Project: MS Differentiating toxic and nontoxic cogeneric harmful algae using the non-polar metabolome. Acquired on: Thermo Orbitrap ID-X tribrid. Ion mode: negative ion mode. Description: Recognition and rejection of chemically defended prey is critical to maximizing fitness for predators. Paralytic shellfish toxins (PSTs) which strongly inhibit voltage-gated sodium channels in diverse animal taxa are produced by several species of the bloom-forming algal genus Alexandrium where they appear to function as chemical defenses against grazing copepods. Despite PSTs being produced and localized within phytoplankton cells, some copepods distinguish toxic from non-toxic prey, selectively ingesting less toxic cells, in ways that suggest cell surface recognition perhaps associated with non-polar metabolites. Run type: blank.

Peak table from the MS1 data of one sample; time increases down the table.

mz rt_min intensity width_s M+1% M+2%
281.006 11.60 4.2e4 34 - -
415.021 11.60 4.1e4 14 - -
1044.753 11.61 4.5e4 71 - -
561.121 11.62 5.3e4 23 - -
681.016 11.62 5.0e4 10 - -
757.049 11.62 4.0e4 3 - -
395.015 11.63 4.1e4 16 - -
627.107 11.63 4.1e4 11 - -
356.998 11.64 5.7e4 11 - -
361.009 11.64 5.0e4 17 - -
513.036 11.64 4.2e4 23 - -
351.008 11.64 4.0e4 5 - -
715.847 11.65 5.9e4 20 - -
479.014 11.65 5.2e4 6 - -
683.032 11.65 5.0e4 36 - -
797.042 11.65 5.0e4 21 - -
629.023 11.65 4.8e4 23 - -
247.000 11.65 4.7e4 26 - -
581.022 11.65 4.6e4 12 - -
305.023 11.65 4.6e4 18 - -
262.995 11.65 4.5e4 3 - -
503.015 11.65 4.0e4 8 - -
368.999 11.66 5.9e4 42 - -
527.016 11.66 5.0e4 13 - -
180.989 11.66 5.0e4 51 - -
280.986 11.66 4.6e4 15 - -
401.925 11.66 4.5e4 7 - -
501.000 11.66 4.3e4 4 - -
485.005 11.67 5.5e4 18 - -
319.002 11.67 4.7e4 11 - -
669.017 11.67 4.6e4 47 - -
677.041 11.67 4.2e4 9 - -
316.986 11.68 6.4e4 13 - -
637.010 11.68 4.7e4 8 - -
680.850 11.68 4.6e4 19 - -
741.054 11.68 4.6e4 6 - -
593.022 11.68 4.2e4 4 - -
679.020 11.68 4.2e4 6 - -
673.030 11.68 4.1e4 12 - -
170.987 11.68 4.1e4 88 - -
